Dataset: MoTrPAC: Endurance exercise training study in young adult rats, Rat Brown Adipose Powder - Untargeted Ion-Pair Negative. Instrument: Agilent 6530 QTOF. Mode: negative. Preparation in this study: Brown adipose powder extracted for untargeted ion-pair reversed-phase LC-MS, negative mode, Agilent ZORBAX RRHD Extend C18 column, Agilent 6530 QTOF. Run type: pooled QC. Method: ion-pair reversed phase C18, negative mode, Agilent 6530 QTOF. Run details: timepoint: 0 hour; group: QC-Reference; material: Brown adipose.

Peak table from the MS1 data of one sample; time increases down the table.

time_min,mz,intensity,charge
6.82,583.029,4.1e3,-
6.82,368.986,3.9e3,-
6.82,242.958,3.8e3,-
6.82,363.012,3.8e3,-
6.82,281.011,3.7e3,-
6.82,637.078,3.7e3,-
6.82,593.055,3.7e3,-
6.82,322.964,3.4e3,-
6.82,405.028,3.3e3,-
6.82,251.051,3.3e3,-
6.82,613.040,2.9e3,-
6.82,420.998,2.8e3,-
6.82,217.082,2.1e3,-
6.82,633.008,2.1e3,-
6.83,471.039,8.5e3,-
6.83,575.084,8.1e3,-
6.83,413.057,7.9e3,-
6.83,683.142,7.3e3,-
6.83,267.046,7.2e3,-
6.83,407.037,7.0e3,-
6.83,563.130,6.5e3,-
6.83,621.109,6.5e3,-
6.83,551.092,5.9e3,-
6.83,461.095,5.8e3,-
6.83,323.028,5.8e3,-
6.83,555.071,5.4e3,-
6.83,551.053,5.3e3,-
6.83,519.103,5.3e3,-
6.83,451.052,5.2e3,-
6.83,201.009,5.1e3,-
6.83,174.993,5.1e3,-
6.83,639.114,5.0e3,-
6.83,553.040,4.3e3,-
6.83,597.068,3.9e3,-
6.83,222.998,3.8e3,-
6.83,633.098,3.5e3,-
6.83,657.063,3.5e3,-
6.83,341.082,3.5e3,-
6.83,739.123,3.4e3,-
6.83,573.027,3.0e3,-
6.83,643.108,2.5e3,-
6.83,419.017,2.4e3,-
6.83,325.025,2.0e3,-
6.85,220.977,5.8e3,-
6.85,434.058,4.8e3,-
6.85,308.030,3.5e3,-
6.85,419.021,3.3e3,-
6.85,256.974,3.2e3,-
6.85,314.046,3.2e3,-
6.85,291.040,3.1e3,-
6.85,260.001,2.1e3,-
6.87,574.099,4.8e3,-
6.87,315.070,3.6e3,-
6.87,347.986,3.1e3,-
6.87,102.934,2.1e3,-
6.88,346.058,7.7e3,-
6.88,530.073,6.7e3,-
6.88,160.843,6.7e3,-
6.88,141.915,5.0e3,-
6.88,158.845,4.3e3,-
6.88,500.073,3.6e3,-
6.88,464.988,3.5e3,-
6.88,476.070,3.4e3,-
6.88,478.091,3.3e3,-
6.88,1001.923,3.1e3,-
6.88,999.922,2.3e3,-
6.88,162.841,2.3e3,-
6.88,221.956,2.1e3,-
6.90,426.033,9.2e3,-
6.90,613.161,9.0e3,-
6.90,651.107,9.0e3,1
6.90,407.018,8.4e3,-
6.90,409.984,8.0e3,-
6.90,407.993,7.0e3,-
6.90,673.090,6.6e3,1
6.90,163.897,6.5e3,-
6.90,427.987,6.5e3,-
6.90,607.133,6.3e3,-
6.90,431.965,6.1e3,-
6.90,429.971,5.0e3,-
6.90,143.913,5.0e3,-
6.90,348.056,4.7e3,-
6.90,980.171,4.5e3,-
6.90,679.106,4.4e3,-
6.90,1002.153,4.4e3,-
6.90,964.209,4.1e3,-
6.90,629.115,3.8e3,-
6.90,182.826,3.3e3,-
6.90,514.046,3.2e3,-
6.90,958.189,3.0e3,-
6.90,326.989,2.5e3,-
6.90,1024.136,2.5e3,-
6.90,288.067,2.0e3,-
6.92,325.993,9.2e3,-
6.92,361.997,8.0e3,-
6.92,432.044,6.8e3,1
6.92,165.895,6.7e3,-
6.92,508.030,6.6e3,-
6.92,489.024,3.7e3,-
6.92,473.101,3.6e3,-
6.92,448.016,3.2e3,-
6.92,363.992,2.7e3,-
6.92,793.049,2.1e3,-
6.92,461.957,2.1e3,-
6.93,413.036,8.4e3,-
6.93,383.983,6.0e3,-
6.93,590.032,3.1e3,-
6.93,338.066,2.9e3,-
6.93,435.019,2.7e3,-
6.93,467.972,2.4e3,-
6.95,350.976,2.2e3,-
6.95,574.959,2.1e3,-
6.97,526.173,3.0e3,-
6.97,329.016,2.5e3,-
6.97,220.994,2.5e3,-
6.97,133.924,2.4e3,-
6.97,592.942,2.2e3,-
6.97,468.968,2.0e3,-
6.97,541.970,2.0e3,-
6.98,288.120,2.5e3,-
6.98,481.986,2.4e3,-
6.98,469.999,2.4e3,-
7.00,282.959,3.0e3,-
7.00,401.965,2.8e3,-
7.00,394.959,2.7e3,-
7.00,372.959,2.1e3,-
7.02,446.097,2.3e3,-
7.02,290.958,2.1e3,-
7.02,296.974,2.1e3,-
7.03,368.154,3.5e3,1
7.03,558.949,2.6e3,-
7.03,192.961,2.4e3,-
7.03,494.932,2.4e3,-
7.03,576.933,2.3e3,-
7.03,350.109,2.2e3,-
7.05,516.956,7.9e3,-
7.05,318.976,5.5e3,-
7.05,546.990,4.3e3,-
7.05,382.013,3.9e3,-
7.05,510.941,3.1e3,-
7.05,399.981,2.6e3,-
7.05,600.951,2.5e3,-
7.05,438.968,2.3e3,-
7.05,458.970,2.0e3,-
7.06,258.992,5.2e3,-
7.06,334.979,4.8e3,-
7.06,518.952,4.0e3,-
7.06,401.956,2.9e3,-
7.06,229.013,2.8e3,-
7.06,524.975,2.7e3,-
7.06,640.946,2.4e3,-
7.06,566.969,2.1e3,-
7.06,162.890,2.0e3,-
7.06,388.030,2.0e3,-
7.08,416.981,7.7e3,-
7.08,358.953,4.6e3,-
7.08,313.989,2.5e3,-
7.08,425.034,2.0e3,-
7.10,522.969,5.6e3,-
7.10,343.969,4.7e3,-
7.10,408.986,3.2e3,-
7.10,343.991,3.2e3,-
7.10,562.985,3.0e3,-
7.10,534.923,2.8e3,-
7.10,490.988,2.8e3,-
7.10,277.181,2.8e3,-
7.10,352.949,2.3e3,-
7.10,517.958,2.2e3,-
7.10,376.922,2.2e3,-
7.10,456.939,2.2e3,-
7.10,428.949,2.1e3,-
7.11,434.952,5.4e3,1
7.11,276.943,4.7e3,-
7.11,540.972,4.3e3,-
7.11,622.973,3.9e3,-
7.11,604.973,3.4e3,-
7.11,476.956,2.9e3,-
7.11,484.972,2.8e3,-
7.11,212.945,2.1e3,-
7.13,394.963,2.9e3,-
7.13,464.017,2.3e3,-
7.13,664.963,2.1e3,-
7.13,658.937,2.1e3,-
7.13,437.936,2.0e3,-
7.13,443.947,2.0e3,-
7.15,235.980,3.2e3,-
7.15,538.990,2.4e3,-
7.16,474.969,6.9e3,-
7.16,215.025,3.3e3,-
7.16,341.998,2.3e3,-
7.16,494.937,2.3e3,-
7.18,803.020,2.1e3,-
7.20,698.079,8.4e3,1
7.20,1015.639,8.4e3,2
7.20,468.130,7.9e3,1
7.20,576.031,6.1e3,1
7.20,638.023,5.5e3,-
7.20,603.047,3.3e3,-
7.20,559.026,3.1e3,-
7.20,820.090,3.0e3,-
